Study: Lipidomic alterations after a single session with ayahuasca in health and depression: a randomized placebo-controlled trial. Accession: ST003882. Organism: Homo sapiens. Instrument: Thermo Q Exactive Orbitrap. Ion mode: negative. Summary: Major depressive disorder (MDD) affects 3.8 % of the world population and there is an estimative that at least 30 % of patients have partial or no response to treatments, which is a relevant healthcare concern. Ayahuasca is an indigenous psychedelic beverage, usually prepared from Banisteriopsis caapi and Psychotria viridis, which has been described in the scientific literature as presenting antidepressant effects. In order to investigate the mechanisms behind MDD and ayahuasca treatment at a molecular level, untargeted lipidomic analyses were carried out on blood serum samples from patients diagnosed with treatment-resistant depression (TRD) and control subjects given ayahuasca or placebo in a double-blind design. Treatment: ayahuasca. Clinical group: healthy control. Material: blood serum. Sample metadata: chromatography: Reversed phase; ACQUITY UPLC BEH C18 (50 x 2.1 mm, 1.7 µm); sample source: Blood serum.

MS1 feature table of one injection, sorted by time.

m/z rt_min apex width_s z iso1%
165.0669 11.85 2.5e5 14 - -
227.0537 11.85 2.3e5 12 - -
201.1498 11.85 2.2e5 6 - -
439.3793 11.85 2.1e5 9 - -
483.1737 11.85 2.0e5 4 - -
457.2449 11.87 4.6e5 71 - -
433.2442 11.87 3.4e5 94 - -
371.2802 11.87 3.3e5 48 - -
329.1972 11.87 2.6e5 11 - -
537.4886 11.87 2.3e5 6 - -
533.2961 11.88 2.8e5 22 - -
380.1574 11.88 2.0e5 8 - -
371.1713 11.89 4.8e5 39 - -
549.5252 11.89 3.7e5 97 - -
409.4050 11.89 3.1e5 27 - -
203.9827 11.89 2.8e5 7 - -
489.1914 11.89 2.8e5 33 - -
231.0874 11.90 2.9e5 29 - -
698.5128 11.90 2.6e5 10 - -
355.1528 11.90 2.1e5 8 - -
445.2079 11.91 2.9e5 33 - -
383.2438 11.91 2.6e5 6 - -
339.2167 11.91 1.8e5 6 - -
419.2651 11.92 3.5e5 69 - -
311.2593 11.92 3.5e5 90 - -
425.3274 11.92 3.4e5 79 - -
391.1976 11.92 3.3e5 86 - -
501.2705 11.92 3.1e5 14 - -
127.0401 11.92 2.8e5 34 - -
267.1239 11.92 2.8e5 16 - -
381.1321 11.92 2.8e5 6 - -
489.2332 11.92 2.6e5 6 - -
178.9783 11.92 2.5e5 10 - -
375.1792 11.92 2.2e5 6 - -
213.1133 11.94 4.0e5 97 - -
309.2051 11.94 3.6e5 100 - -
167.9317 11.94 3.3e5 34 - -
392.1565 11.94 3.0e5 18 - -
150.0019 11.94 3.0e5 8 - -
515.3225 11.94 2.9e5 14 - -
436.1825 11.94 2.5e5 10 - -
110.9758 11.94 2.4e5 6 - -
379.1977 11.95 3.6e5 57 - -
355.1763 11.95 3.0e5 31 - -
503.2498 11.95 2.6e5 9 - -
415.2703 11.95 2.2e5 14 - -
353.2155 11.95 2.0e5 11 - -
385.2961 11.95 1.8e5 5 - -
187.0976 11.96 4.8e5 93 - -
415.1974 11.96 4.8e5 79 - -
473.2765 11.96 4.0e5 16 - -
367.2852 11.96 3.8e5 61 - -
477.2706 11.96 3.6e5 28 - -
229.1808 11.96 3.6e5 78 - -
171.0663 11.96 3.4e5 60 - -
297.1707 11.96 2.3e5 5 - -
340.2939 11.97 4.1e5 20 - -
509.2523 11.97 3.6e5 10 - -
217.0139 11.97 3.1e5 9 - -
281.1746 11.97 2.9e5 21 - -
423.4207 11.97 2.7e5 44 - -
515.2849 11.97 2.7e5 10 - -
341.2065 11.97 2.7e5 3 - -
479.3228 11.97 2.6e5 10 - -
297.1345 11.97 2.3e5 7 - -
366.9936 11.97 2.2e5 9 - -
248.9603 11.97 2.2e5 8 - -
229.1444 11.98 4.7e5 64 - -
294.1792 11.98 4.7e5 40 - -
343.2124 11.98 4.1e5 75 - -
561.3266 11.98 3.7e5 85 - -
467.2053 11.98 3.6e5 15 - -
359.2439 11.98 3.4e5 48 - -
447.2711 11.98 2.9e5 31 - -
523.2560 11.98 2.9e5 5 - -
525.2473 11.98 2.5e5 6 - -
281.1397 11.98 2.4e5 7 - -
433.2808 11.98 2.4e5 6 - -
168.0303 11.98 2.0e5 11 - -
359.2077 12.00 4.7e5 102 - -
469.1578 12.00 2.7e5 19 - -
517.3013 12.01 3.6e5 110 - -
357.1559 12.01 3.4e5 33 - -
452.2136 12.01 3.3e5 9 - -
343.2487 12.01 2.4e5 18 - -
425.1947 12.01 2.4e5 7 - -
373.1501 12.01 2.1e5 6 - -
215.1289 12.02 4.7e5 91 - -
183.1026 12.02 4.0e5 81 - -
487.2908 12.02 3.6e5 90 - -
531.2828 12.02 3.5e5 44 - -
327.2178 12.02 3.1e5 72 - -
125.0972 12.02 2.8e5 64 - -
491.2858 12.02 2.7e5 6 - -
259.0821 12.02 2.4e5 5 - -
413.2544 12.02 2.4e5 19 - -
172.1061 12.02 2.1e5 11 - -
383.3531 12.02 2.0e5 5 - -
311.1592 12.02 2.0e5 6 - -
305.1607 12.03 4.7e5 67 - -
389.2183 12.03 4.5e5 93 - -
459.3272 12.03 4.0e5 62 - -
409.3322 12.03 3.7e5 62 - -
257.1761 12.03 3.5e5 96 - -
552.2663 12.03 2.7e5 14 - -
173.0043 12.03 2.6e5 4 - -
156.9809 12.03 2.6e5 21 - -
361.1508 12.03 2.2e5 7 - -
126.9050 12.03 2.0e5 10 - -
285.1345 12.04 4.7e5 105 - -
399.2387 12.04 3.9e5 91 - -
178.1238 12.04 3.8e5 77 - -
401.2545 12.04 3.5e5 64 - -
399.2749 12.04 3.3e5 9 - -
509.3536 12.04 3.1e5 34 - -
351.2519 12.04 2.8e5 24 - -
389.2903 12.04 2.8e5 19 - -
394.2707 12.04 2.7e5 12 - -
369.1916 12.04 2.7e5 16 - -
591.2795 12.04 2.6e5 11 - -
662.5509 12.04 2.4e5 13 - -
371.2076 12.06 4.9e5 98 - -
282.2522 12.06 3.6e5 25 - -
475.2906 12.06 2.9e5 15 - -
233.1030 12.06 2.8e5 14 - -
431.2652 12.06 2.5e5 7 - -
494.2243 12.07 3.2e5 40 - -
311.1499 12.07 3.0e5 20 - -
668.6028 12.07 2.8e5 12 - -
231.1238 12.07 2.7e5 22 - -
477.2341 12.07 2.7e5 9 - -
192.1395 12.08 4.2e5 15 - -
385.1874 12.08 3.5e5 87 - -
377.2182 12.08 3.3e5 27 - -
319.1399 12.08 3.0e5 77 - -
297.1705 12.08 2.9e5 6 - -
467.3741 12.08 2.7e5 14 - -
391.2337 12.08 2.3e5 7 - -
208.0156 12.08 2.3e5 3 - -
401.1814 12.09 3.9e5 61 - -
329.2333 12.09 3.8e5 98 - -
243.1964 12.09 3.0e5 45 - -
347.2076 12.09 2.9e5 44 - -
187.0612 12.09 2.5e5 11 - -
478.2296 12.09 2.3e5 3 - -
429.2493 12.10 4.8e5 61 - -
257.2124 12.10 4.5e5 74 - -
341.2697 12.10 4.4e5 98 - -
301.2021 12.10 4.1e5 88 - -
429.2129 12.10 4.1e5 82 - -
473.2389 12.10 4.1e5 54 - -
241.1809 12.10 3.8e5 100 - -
395.1838 12.10 3.2e5 19 - -
395.3530 12.10 3.1e5 5 - -
151.0400 12.10 2.9e5 60 - -
517.2650 12.10 2.7e5 12 - -
353.2697 12.10 2.2e5 6 - -
594.3131 12.10 2.2e5 5 - -
353.3424 12.10 2.1e5 8 - -
355.1529 12.10 2.1e5 19 - -
371.2438 12.10 2.1e5 11 - -
453.3951 12.12 4.3e5 76 - -
385.2597 12.12 4.3e5 42 - -
341.2332 12.12 4.2e5 117 - -
321.1555 12.12 3.5e5 68 - -
253.1077 12.12 3.3e5 17 - -
353.3061 12.12 3.0e5 38 - -
381.1320 12.12 3.0e5 22 - -
383.3167 12.12 2.8e5 54 - -
291.1451 12.12 2.7e5 14 - -
466.4346 12.12 2.6e5 5 - -
187.0098 12.12 2.4e5 6 - -
408.1897 12.13 4.2e5 109 - -
299.2229 12.13 3.7e5 68 - -
531.3171 12.13 3.4e5 12 - -
184.0979 12.13 3.3e5 93 - -
531.2815 12.13 3.2e5 30 - -
369.2646 12.13 2.9e5 31 - -
523.2561 12.13 2.7e5 8 - -
366.2706 12.14 4.8e5 88 - -
503.2861 12.14 4.5e5 88 - -
269.1761 12.14 3.9e5 63 - -
285.1709 12.14 3.5e5 105 - -
313.2749 12.14 3.0e5 72 - -
203.9827 12.14 2.4e5 10 - -
141.0921 12.14 2.3e5 10 - -
203.0926 12.14 2.3e5 32 - -
144.1110 12.14 2.1e5 13 - -
296.0655 12.15 4.3e5 108 - -
382.3410 12.15 2.9e5 35 - -
353.0136 12.15 2.6e5 10 - -
365.2363 12.15 2.6e5 8 - -
153.0921 12.16 3.7e5 94 - -
387.1661 12.16 3.6e5 40 - -
257.2397 12.16 2.7e5 36 - -
150.0019 12.16 2.6e5 7 - -
415.2707 12.16 2.1e5 7 - -
287.1138 12.18 4.7e5 109 - -
313.1295 12.18 4.6e5 58 - -
155.1078 12.18 4.3e5 86 - -
243.0873 12.18 3.7e5 57 - -
461.2758 12.18 3.4e5 14 - -
253.1434 12.18 3.4e5 33 - -
591.5718 12.18 3.0e5 42 - -
352.2130 12.18 3.0e5 5 - -
214.1086 12.18 2.7e5 18 - -
297.1345 12.18 2.6e5 9 - -
392.1562 12.18 2.5e5 19 - -
439.3793 12.18 2.3e5 9 - -
167.0713 12.18 2.2e5 6 - -
154.9473 12.18 2.1e5 4 - -
313.2385 12.19 4.8e5 42 - -
375.2389 12.19 4.2e5 79 - -
287.1502 12.19 4.1e5 81 - -
198.1136 12.19 3.8e5 109 - -
319.1763 12.19 3.6e5 109 - -
261.1344 12.19 3.6e5 57 - -
313.1749 12.19 3.5e5 61 - -
333.1920 12.19 3.4e5 91 - -
127.0401 12.19 3.3e5 42 - -
255.0876 12.19 2.8e5 10 - -
477.2705 12.19 2.5e5 9 - -
339.1578 12.19 2.4e5 7 - -
337.1060 12.19 2.1e5 4 - -
501.2711 12.19 2.0e5 5 - -
327.1907 12.20 4.5e5 96 - -
271.1916 12.20 3.9e5 107 - -
135.0452 12.20 2.5e5 30 - -
475.1743 12.20 2.1e5 4 - -
234.9757 12.21 2.9e5 19 - -
501.3072 12.21 2.8e5 44 - -
141.0226 12.21 2.4e5 28 - -
317.0368 12.21 2.4e5 4 - -
443.0455 12.21 1.9e5 6 - -
276.9587 12.22 3.1e5 21 - -
387.2390 12.22 3.1e5 38 - -
459.2239 12.22 2.6e5 45 - -
213.0155 12.23 4.1e5 84 - -
471.2596 12.23 3.5e5 27 - -
341.3060 12.23 3.1e5 22 - -
325.1651 12.23 2.4e5 5 - -
130.9921 12.23 2.0e5 4 - -
536.2714 12.25 3.9e5 46 - -
355.2854 12.25 3.6e5 87 - -
216.9920 12.25 3.4e5 18 - -
211.0976 12.25 3.3e5 74 - -
203.0298 12.25 2.6e5 13 - -
287.9945 12.25 2.6e5 9 - -
509.2523 12.25 2.6e5 4 - -
467.3739 12.25 2.4e5 6 - -
323.1688 12.25 2.3e5 5 - -
425.1585 12.25 2.1e5 6 - -
195.1026 12.25 1.9e5 4 - -
489.2705 12.26 4.9e5 74 - -
417.3225 12.26 4.8e5 72 - -
215.1652 12.26 4.5e5 109 - -
270.2522 12.26 4.4e5 67 - -
394.1734 12.26 4.1e5 98 - -
187.0098 12.26 2.7e5 4 - -
427.3064 12.26 2.6e5 11 - -
227.0538 12.26 2.4e5 39 - -
125.0432 12.26 2.4e5 17 - -
509.4208 12.26 2.3e5 9 - -
110.9758 12.26 2.2e5 10 - -
287.2229 12.26 2.0e5 9 - -
447.2711 12.27 3.2e5 6 - -
508.2399 12.27 3.2e5 26 - -
443.2286 12.27 3.1e5 55 - -
355.2127 12.27 2.2e5 7 - -
479.3226 12.27 2.1e5 4 - -
139.0765 12.28 3.7e5 75 - -
311.2228 12.28 3.3e5 111 - -
267.1237 12.28 2.9e5 27 - -
379.1977 12.28 2.8e5 31 - -
156.9908 12.28 2.7e5 26 - -
343.1398 12.28 2.4e5 4 - -
469.1574 12.28 2.1e5 4 - -
423.4209 12.29 4.3e5 34 - -
321.1112 12.29 2.9e5 31 - -
280.9788 12.29 2.6e5 5 - -
501.2705 12.29 2.5e5 7 - -
517.2649 12.29 2.4e5 7 - -
197.1184 12.29 2.1e5 7 - -
315.2541 12.31 2.9e5 34 - -
233.1030 12.31 2.8e5 5 - -
413.2544 12.31 2.8e5 9 - -
477.2701 12.31 2.7e5 7 - -
172.9579 12.31 2.7e5 6 - -
335.1267 12.31 2.6e5 19 - -
461.3121 12.31 2.3e5 4 - -
199.1340 12.32 3.6e5 109 - -
447.0349 12.32 3.3e5 9 - -
149.0608 12.32 3.0e5 13 - -
355.1761 12.32 2.9e5 31 - -
387.2753 12.32 2.8e5 7 - -
353.3061 12.32 2.7e5 28 - -
159.1026 12.32 2.6e5 58 - -
303.1814 12.33 4.7e5 21 - -
383.2804 12.33 4.6e5 64 - -
200.1738 12.33 4.1e5 103 - -
325.1420 12.33 2.7e5 5 - -
537.4888 12.33 2.6e5 11 - -
397.2235 12.33 2.6e5 9 - -
145.0870 12.33 2.2e5 4 - -
211.0589 12.34 2.5e5 8 - -
533.2963 12.34 2.3e5 5 - -
303.1450 12.35 4.0e5 93 - -
299.1133 12.35 2.6e5 7 - -
118.9183 12.35 2.6e5 21 - -
279.1004 12.35 2.5e5 9 - -
337.2053 12.35 2.4e5 14 - -
766.5384 12.37 2.9e5 18 - -
187.0098 12.37 2.4e5 3 - -
425.3638 12.37 2.3e5 11 - -
397.3682 12.37 1.9e5 6 - -
186.1136 12.38 4.9e5 102 - -
373.2232 12.38 3.8e5 77 - -
397.3321 12.38 3.8e5 96 - -
523.2560 12.38 3.3e5 7 - -
197.0819 12.38 2.7e5 34 - -
369.1683 12.38 2.6e5 5 - -
437.1948 12.38 2.5e5 17 - -
151.0764 12.38 1.9e5 11 - -
399.2751 12.38 1.8e5 6 - -
353.2158 12.39 2.9e5 14 - -
217.0139 12.39 2.8e5 4 - -
519.0316 12.39 2.3e5 6 - -
194.9887 12.39 2.3e5 9 - -
341.2064 12.39 2.3e5 14 - -
385.2959 12.39 2.2e5 19 - -
325.2008 12.40 3.8e5 91 - -
531.3171 12.40 2.7e5 21 - -
153.0227 12.40 2.3e5 6 - -
355.2125 12.41 2.5e5 6 - -
547.3118 12.41 2.2e5 4 - -
389.2903 12.41 1.8e5 6 - -
125.9948 12.43 3.4e5 113 - -
471.2594 12.43 2.9e5 6 - -
297.1704 12.43 2.4e5 11 - -
495.4419 12.44 3.4e5 94 - -
313.1296 12.44 3.3e5 45 - -
325.1423 12.44 3.1e5 47 - -
325.1652 12.44 2.7e5 22 - -
281.1744 12.44 2.7e5 14 - -
445.2075 12.44 2.7e5 9 - -
443.0454 12.44 2.4e5 8 - -
395.3530 12.44 2.2e5 7 - -
245.1759 12.44 2.1e5 8 - -
195.1027 12.44 2.0e5 6 - -
465.9861 12.44 1.9e5 3 - -
283.1553 12.45 4.2e5 99 - -
387.2391 12.45 3.4e5 6 - -
231.1238 12.45 2.7e5 17 - -
111.0452 12.45 1.8e5 6 - -
361.1507 12.45 1.8e5 7 - -
320.1098 12.46 3.4e5 37 - -
256.2001 12.46 3.4e5 76 - -
245.1395 12.46 3.2e5 100 - -
351.2519 12.46 2.9e5 16 - -
397.2239 12.46 1.7e5 6 - -
479.3224 12.46 1.7e5 6 - -
443.2286 12.47 3.4e5 13 - -
385.2232 12.47 3.3e5 18 - -
269.1396 12.47 3.2e5 105 - -
461.2757 12.47 3.2e5 19 - -
395.1841 12.47 2.9e5 6 - -
131.0714 12.47 2.8e5 21 - -
355.1529 12.47 2.5e5 9 - -
168.0301 12.47 2.2e5 5 - -
469.1580 12.47 2.1e5 6 - -
201.1496 12.47 2.0e5 7 - -
369.1685 12.49 2.6e5 4 - -
406.2712 12.49 2.6e5 14 - -
253.1076 12.50 2.7e5 15 - -
145.0870 12.50 2.2e5 6 - -
149.0607 12.50 2.0e5 4 - -
141.0921 12.50 2.0e5 7 - -
151.0400 12.51 2.8e5 19 - -
377.2182 12.51 2.8e5 20 - -
447.2711 12.51 2.6e5 11 - -
357.1558 12.51 2.6e5 6 - -
501.2704 12.51 2.1e5 9 - -
302.9991 12.51 2.0e5 6 - -
525.2471 12.52 2.9e5 16 - -
509.3546 12.52 2.8e5 14 - -
425.2758 12.52 2.6e5 10 - -
343.2487 12.52 2.1e5 12 - -
295.1903 12.52 1.8e5 6 - -
206.9945 12.53 3.9e5 81 - -
467.2055 12.53 3.6e5 63 - -
397.1997 12.53 3.0e5 21 - -
214.1894 12.53 2.8e5 5 - -
591.5717 12.53 2.8e5 26 - -
468.3080 12.53 2.6e5 7 - -
615.3237 12.53 2.4e5 7 - -
321.1556 12.53 2.3e5 21 - -
585.3298 12.53 1.9e5 6 - -
508.2398 12.55 2.8e5 24 - -
489.1912 12.55 2.8e5 29 - -
203.9826 12.55 2.8e5 11 - -
